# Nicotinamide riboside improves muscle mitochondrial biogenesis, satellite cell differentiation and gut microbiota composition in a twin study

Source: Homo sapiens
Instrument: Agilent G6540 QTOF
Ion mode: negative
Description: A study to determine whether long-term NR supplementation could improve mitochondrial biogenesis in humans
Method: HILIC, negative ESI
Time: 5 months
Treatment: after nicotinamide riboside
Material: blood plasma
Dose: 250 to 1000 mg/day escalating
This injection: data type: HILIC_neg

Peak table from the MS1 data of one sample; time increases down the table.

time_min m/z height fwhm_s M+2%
9.98 489.004 9.5e2 6 -
9.98 450.996 9.1e2 9 -
9.98 472.997 8.8e2 13 -
9.99 280.991 9.3e2 6 -
9.99 314.988 8.7e2 6 -
9.99 533.000 8.4e2 10 -
10.00 264.995 9.2e2 5 -
10.01 268.986 1.1e3 20 -
10.02 455.002 8.2e2 8 -
10.02 354.987 8.1e2 4 -
10.03 677.000 9.6e2 11 -
10.03 473.001 9.6e2 7 -
10.04 430.998 9.0e2 4 -
10.06 697.003 8.4e2 13 -
10.06 316.991 8.1e2 3 -
10.07 526.998 8.7e2 11 -
10.07 500.996 8.6e2 9 -
10.08 350.993 1.1e3 4 -
10.08 374.994 9.5e2 4 -
10.08 226.991 8.3e2 20 -
10.08 420.993 8.3e2 17 -
10.09 511.000 8.5e2 20 -
10.09 504.997 8.1e2 16 -
10.10 226.996 8.1e2 8 -
10.11 356.994 1.1e3 28 -
10.12 307.000 8.6e2 10 -
10.12 740.997 8.2e2 10 -
10.13 506.994 8.2e2 2 -
10.14 408.993 1.1e3 18 -
10.14 334.998 8.4e2 5 -
10.14 572.997 8.3e2 29 -
10.14 550.998 8.2e2 15 -
10.15 490.995 9.4e2 48 -
10.15 341.001 8.6e2 22 -
10.16 450.991 8.5e2 7 -
10.17 376.988 1.2e3 9 -
10.17 554.998 9.0e2 33 -
10.17 514.998 8.7e2 53 -
10.19 644.998 8.1e2 24 -
10.20 372.996 9.7e2 7 -
10.20 400.993 8.5e2 17 -
10.22 458.991 9.0e2 33 -
10.22 368.989 8.1e2 17 -
10.25 314.992 8.8e2 12 -
10.25 609.002 8.1e2 9 -
10.26 292.987 8.3e2 7 -
10.27 230.990 9.5e2 4 -
10.27 342.989 8.7e2 13 -
10.28 503.000 9.7e2 17 -
10.28 434.992 9.1e2 9 -
10.28 518.997 8.3e2 14 -
10.29 505.003 9.2e2 7 -
10.30 340.998 8.4e2 12 -
10.32 258.999 8.9e2 4 -
10.32 186.104 8.2e2 15 -
10.33 338.992 8.2e2 6 -
10.34 439.001 8.8e2 26 -
10.35 440.997 9.3e2 22 -
10.37 374.988 1.1e3 21 -
10.37 302.991 1.0e3 4 -
10.37 484.999 8.8e2 4 -
10.37 536.998 8.8e2 10 -
10.38 1033.989 1.1e3 23 -
10.38 268.986 1.1e3 12 -
10.40 344.987 1.1e3 7 -
10.40 230.989 8.7e2 9 -
10.40 538.991 8.5e2 6 -
10.40 434.991 8.3e2 4 -
10.41 318.986 1.0e3 3 -
10.41 429.000 8.6e2 10 -
10.41 288.992 8.3e2 4 -
10.41 262.992 8.3e2 4 -
10.42 406.990 9.4e2 4 -
10.43 394.990 9.3e2 17 -
10.43 400.995 9.2e2 15 -
10.44 360.989 8.2e2 7 -
10.47 452.995 8.1e2 32 -
10.48 455.000 9.1e2 8 -
10.48 462.996 8.2e2 19 -
10.48 304.988 8.1e2 15 -
10.49 531.004 1.0e3 7 -
10.49 432.995 1.0e3 25 -
10.49 384.995 9.5e2 24 -
10.49 394.979 8.7e2 12 -
10.49 566.996 8.3e2 44 -
10.49 486.998 8.2e2 20 -
10.50 374.990 9.5e2 21 -
10.50 488.993 9.3e2 13 -
10.50 480.992 8.2e2 10 -
10.52 344.983 9.4e2 4 -
10.52 350.993 8.7e2 8 -
10.53 627.008 8.9e2 4 -
10.54 516.997 9.4e2 17 -
10.55 420.992 9.8e2 13 -
10.56 180.973 1.1e3 18 -
10.56 338.990 1.0e3 13 -
10.59 102.976 1.2e3 13 -
10.59 404.997 1.1e3 12 -
10.59 180.988 1.0e3 20 -
10.59 268.988 8.7e2 16 -
